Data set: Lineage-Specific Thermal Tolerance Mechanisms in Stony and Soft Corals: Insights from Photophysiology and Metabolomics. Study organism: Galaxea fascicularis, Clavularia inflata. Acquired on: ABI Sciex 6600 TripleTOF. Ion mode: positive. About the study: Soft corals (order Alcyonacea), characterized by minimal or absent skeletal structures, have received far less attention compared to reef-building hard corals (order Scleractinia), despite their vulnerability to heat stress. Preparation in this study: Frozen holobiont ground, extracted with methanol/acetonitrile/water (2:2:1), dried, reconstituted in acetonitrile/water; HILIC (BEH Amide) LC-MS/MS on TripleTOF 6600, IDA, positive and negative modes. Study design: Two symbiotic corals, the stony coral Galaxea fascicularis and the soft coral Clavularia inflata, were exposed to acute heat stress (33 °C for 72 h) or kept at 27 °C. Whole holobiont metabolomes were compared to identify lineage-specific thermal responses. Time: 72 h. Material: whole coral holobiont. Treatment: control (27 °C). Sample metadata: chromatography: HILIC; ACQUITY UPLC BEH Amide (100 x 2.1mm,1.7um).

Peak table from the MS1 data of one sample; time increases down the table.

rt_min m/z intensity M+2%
1.97 806.321 6.4e6 26
1.97 795.501 5.0e6 -
1.97 624.439 3.0e6 -
1.97 109.028 2.4e6 -
1.97 184.108 2.4e6 -
1.97 796.521 2.0e6 -
1.97 107.060 2.0e6 -
1.97 169.069 1.7e6 -
1.97 473.196 1.6e6 -
1.97 99.081 1.3e6 -
1.97 308.138 1.1e6 -
1.98 256.132 1.3e7 -
1.98 512.267 6.7e6 -
1.98 906.410 5.4e6 29
1.98 979.678 3.6e6 -
1.98 630.180 3.3e6 -
1.98 102.092 3.0e6 -
1.98 433.107 3.0e6 -
1.98 592.224 2.9e6 -
1.98 709.339 2.7e6 -
1.98 230.140 2.6e6 -
1.98 966.665 2.0e6 -
1.98 738.588 1.9e6 -
1.98 789.296 1.9e6 -
1.98 336.253 1.5e6 -
1.98 785.615 1.5e6 -
1.98 112.051 1.3e6 -
1.99 584.413 1.5e7 -
1.99 995.697 2.8e6 -
1.99 85.089 2.8e6 -
1.99 80.050 2.6e6 -
1.99 724.572 2.5e6 -
1.99 257.128 2.3e6 -
1.99 324.145 2.2e6 -
1.99 547.234 2.1e6 -
1.99 781.485 2.1e6 -
1.99 406.136 1.8e6 -
1.99 229.120 1.5e6 -
1.99 548.237 1.4e6 -
1.99 759.503 1.4e6 -
